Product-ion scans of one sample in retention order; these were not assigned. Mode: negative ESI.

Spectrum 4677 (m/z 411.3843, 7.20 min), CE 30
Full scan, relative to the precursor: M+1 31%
high [over 40%]: 59.0127	411.3837 | mid [10 to 40%]: 80.1085	94.9749	119.1171	133.1346	163.0214	381.3740

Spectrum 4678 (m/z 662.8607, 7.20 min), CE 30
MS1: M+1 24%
high [over 40%]: 210.2502 | mid [10 to 40%]: 115.9196	210.2403 | low [up to 10%]: 67.0038	94.9978	207.8815	288.8606	552.5505

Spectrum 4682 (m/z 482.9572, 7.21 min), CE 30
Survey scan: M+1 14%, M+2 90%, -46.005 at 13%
high [over 40%]: 50.9924	59.0128	100.0129	128.0493	159.8936

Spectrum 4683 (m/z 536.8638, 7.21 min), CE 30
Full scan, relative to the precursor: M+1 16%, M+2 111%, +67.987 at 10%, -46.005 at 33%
high [over 40%]: 210.2552	210.2678 | mid [10 to 40%]: 141.9994	162.8639	177.0134	196.9562	213.0393	213.8141	254.1803	304.7206	310.8539	406.2758	428.1393 | low [up to 10%]: 138.1698

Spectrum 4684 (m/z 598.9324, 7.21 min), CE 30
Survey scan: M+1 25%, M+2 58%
high [over 40%]: 213.0532 | mid [10 to 40%]: 60.0133	73.9100	78.0425	115.9197	134.9304	179.1647	195.9010	213.0436	305.0025	343.7155	411.2080	419.2807	459.3977

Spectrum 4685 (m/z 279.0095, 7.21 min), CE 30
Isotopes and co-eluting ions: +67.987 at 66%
high [over 40%]: 128.0092 | low [up to 10%]: 82.0564	82.0966	126.0268	146.1727	162.1387	231.1578	232.9260

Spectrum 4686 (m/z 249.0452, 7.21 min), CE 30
high [over 40%]: 248.9731 | low [up to 10%]: 248.9010	248.9427	248.9972	249.0037

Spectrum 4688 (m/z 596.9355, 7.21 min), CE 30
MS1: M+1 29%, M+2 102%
high [over 40%]: 74.9512	107.9271	118.8761	220.2503	239.0520	280.9744	301.0925	321.9663	401.2393

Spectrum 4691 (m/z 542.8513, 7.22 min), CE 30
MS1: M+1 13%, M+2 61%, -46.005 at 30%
high [over 40%]: 93.9817	94.0006	108.1012	149.0252	372.2401	393.0328

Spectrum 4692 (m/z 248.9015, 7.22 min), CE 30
high [over 40%]: 248.9731 | low [up to 10%]: 248.9070	248.9422	249.0029	249.0478

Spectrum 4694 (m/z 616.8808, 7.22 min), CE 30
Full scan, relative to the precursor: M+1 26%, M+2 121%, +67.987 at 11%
high [over 40%]: 210.2056 | mid [10 to 40%]: 115.9195 | low [up to 10%]: 100.9325	141.1504	305.3344	345.0928	562.2325

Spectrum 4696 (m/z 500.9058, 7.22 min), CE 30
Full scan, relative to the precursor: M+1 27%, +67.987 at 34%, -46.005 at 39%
high [over 40%]: 50.0116	84.9935	92.9653	94.0683	250.2843	486.6821

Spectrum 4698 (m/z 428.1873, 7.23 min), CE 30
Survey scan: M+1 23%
high [over 40%]: 210.2189 | mid [10 to 40%]: 99.9248	115.9199 | low [up to 10%]: 76.9753	249.1317	309.6634	339.3160	383.1892

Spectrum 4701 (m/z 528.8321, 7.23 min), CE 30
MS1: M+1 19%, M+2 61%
high [over 40%]: 69.0881	76.0143	137.1612	239.0676	527.1339

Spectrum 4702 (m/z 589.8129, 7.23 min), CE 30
high [over 40%]: 61.9872	91.0262	123.8537	155.1410	514.4144

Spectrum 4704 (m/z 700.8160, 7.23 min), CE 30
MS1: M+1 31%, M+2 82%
high [over 40%]: 115.9197	210.9138 | mid [10 to 40%]: 100.9326	158.9748	393.9113	617.6864	674.5162 | low [up to 10%]: 70.0333	161.9850	179.9228	654.2846

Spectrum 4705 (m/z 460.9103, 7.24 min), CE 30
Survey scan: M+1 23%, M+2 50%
high [over 40%]: 91.0640	245.1647	336.2316	437.9416

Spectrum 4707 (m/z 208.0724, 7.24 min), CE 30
high [over 40%]: 166.0615 | mid [10 to 40%]: 208.0723 | low [up to 10%]: 96.0242	107.8501

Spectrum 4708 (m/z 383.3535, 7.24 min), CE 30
high [over 40%]: 99.9246	116.9276 | mid [10 to 40%]: 59.0128	66.0623	217.8889	238.1457	277.9042	383.3533 | low [up to 10%]: 78.0838

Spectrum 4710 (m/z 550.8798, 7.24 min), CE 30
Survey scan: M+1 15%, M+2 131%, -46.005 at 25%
high [over 40%]: 210.7831 | mid [10 to 40%]: 210.7953 | low [up to 10%]: 52.9794	72.8774	143.1138	201.1821	262.2496	292.0809	297.1346	357.2754

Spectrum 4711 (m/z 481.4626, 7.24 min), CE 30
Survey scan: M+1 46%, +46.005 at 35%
high [over 40%]: 211.9038 | mid [10 to 40%]: 59.0128	121.0125	128.8463	215.0426	215.9186	358.2715	409.3089	451.4516	462.5128	481.4623 | low [up to 10%]: 449.4460

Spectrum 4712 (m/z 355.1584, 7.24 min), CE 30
high [over 40%]: 99.9247	116.9275	355.1588 | mid [10 to 40%]: 100.9326	107.8905	117.9348	188.8550	190.7837	214.7735	295.8629

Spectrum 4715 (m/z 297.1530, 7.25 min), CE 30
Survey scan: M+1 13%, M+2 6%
high [over 40%]: 297.1529 | low [up to 10%]: 53.0072	80.0933	100.9826	116.0941	123.8862	159.8618	162.9830	232.9239	240.7422	270.8903

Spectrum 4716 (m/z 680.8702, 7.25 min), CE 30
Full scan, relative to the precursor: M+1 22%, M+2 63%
high [over 40%]: 115.9194	121.9987	134.1615	370.1602	530.4112

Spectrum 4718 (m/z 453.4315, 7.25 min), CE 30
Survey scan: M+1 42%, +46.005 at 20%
high [over 40%]: 59.0127	453.4304 | mid [10 to 40%]: 109.9115	113.8867	351.4051	433.3884

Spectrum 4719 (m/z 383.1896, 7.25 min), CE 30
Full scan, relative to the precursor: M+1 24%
high [over 40%]: 116.9274	383.1894 | mid [10 to 40%]: 59.0127	99.9247	115.9195 | low [up to 10%]: 60.0418	61.9155	129.1658

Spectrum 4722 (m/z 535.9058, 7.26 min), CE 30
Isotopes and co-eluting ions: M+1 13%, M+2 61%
high [over 40%]: 61.9873 | mid [10 to 40%]: 70.8954	76.9827	127.1009	143.0221	143.1635	207.1602	247.2596	251.1513	270.0856

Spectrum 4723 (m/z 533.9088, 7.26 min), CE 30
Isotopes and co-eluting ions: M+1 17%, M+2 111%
high [over 40%]: 61.9872 | mid [10 to 40%]: 72.8766	156.0360	162.2084	174.0131	387.7656

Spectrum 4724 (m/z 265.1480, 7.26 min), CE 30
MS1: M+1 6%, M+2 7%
high [over 40%]: 265.1480 | mid [10 to 40%]: 96.9589	214.1939 | low [up to 10%]: 50.9858	86.9124	142.1435	164.0696	167.9258	192.8805	206.9723	214.2072

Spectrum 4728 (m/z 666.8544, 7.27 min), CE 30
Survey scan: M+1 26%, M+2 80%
high [over 40%]: 100.9325	115.9198	158.9747 | mid [10 to 40%]: 78.0690	286.0240	302.9858	430.2418	510.3808	568.6528

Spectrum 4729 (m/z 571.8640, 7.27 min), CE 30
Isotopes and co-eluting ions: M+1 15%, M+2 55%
high [over 40%]: 61.9873 | mid [10 to 40%]: 51.9264	58.9102	64.0478	93.0952	130.8753	256.9622	300.3112	328.2157	527.3925

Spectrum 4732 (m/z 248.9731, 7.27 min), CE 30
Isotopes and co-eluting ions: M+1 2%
high [over 40%]: 248.9731 | low [up to 10%]: 210.7576

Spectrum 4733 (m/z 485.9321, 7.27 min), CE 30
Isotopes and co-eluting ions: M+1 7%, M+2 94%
high [over 40%]: 210.1878 | mid [10 to 40%]: 61.9872 | low [up to 10%]: 50.9409	90.0156	103.0260	110.9102

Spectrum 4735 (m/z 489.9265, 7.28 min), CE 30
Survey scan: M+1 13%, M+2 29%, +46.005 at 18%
high [over 40%]: 61.9872 | mid [10 to 40%]: 53.9293	57.0743	60.9950	79.1128	90.9364	143.0851	155.0041	344.0164	393.2023

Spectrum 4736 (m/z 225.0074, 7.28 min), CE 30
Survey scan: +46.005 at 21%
high [over 40%]: 225.0077 | mid [10 to 40%]: 208.9760 | low [up to 10%]: 117.0340	118.8411	143.8744	164.8953

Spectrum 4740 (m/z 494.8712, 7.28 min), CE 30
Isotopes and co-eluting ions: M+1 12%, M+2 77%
high [over 40%]: 59.0366	62.8897	62.9404	85.0837	87.9156	189.1722	264.7868	265.7258	275.7525	396.1818	477.1240

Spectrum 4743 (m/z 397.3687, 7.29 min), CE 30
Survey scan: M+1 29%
high [over 40%]: 59.0128	397.3696 | mid [10 to 40%]: 82.0721	237.0372	250.8620

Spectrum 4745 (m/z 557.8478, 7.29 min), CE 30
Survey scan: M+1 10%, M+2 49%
high [over 40%]: 61.9873 | mid [10 to 40%]: 55.0689	70.0097	72.0909	128.9102	466.4301	546.9887

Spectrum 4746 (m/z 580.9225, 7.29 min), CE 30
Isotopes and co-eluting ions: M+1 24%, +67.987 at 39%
high [over 40%]: 58.0741	59.9720	136.0556	263.1052	289.1927	308.8817	381.2279	383.9121	456.5320	516.4570

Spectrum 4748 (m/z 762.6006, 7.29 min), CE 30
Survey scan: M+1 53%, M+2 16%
high [over 40%]: 61.9872 | low [up to 10%]: 58.9428	119.1048	154.9544	155.8614	215.2136	218.7509	219.8289	248.8408	493.1031	496.2141	699.0099	709.0929

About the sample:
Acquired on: Thermo Q Exactive HF-X Orbitrap
Run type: pooled QC
Method: reversed phase C30, polarity switching
This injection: material: Blood (plasma); chromatography: Reversed phase; Thermo Accucore C30 (150 x 2.1 mm, 2.6 µm); sample source: Plasma VLDL Fraction
Study: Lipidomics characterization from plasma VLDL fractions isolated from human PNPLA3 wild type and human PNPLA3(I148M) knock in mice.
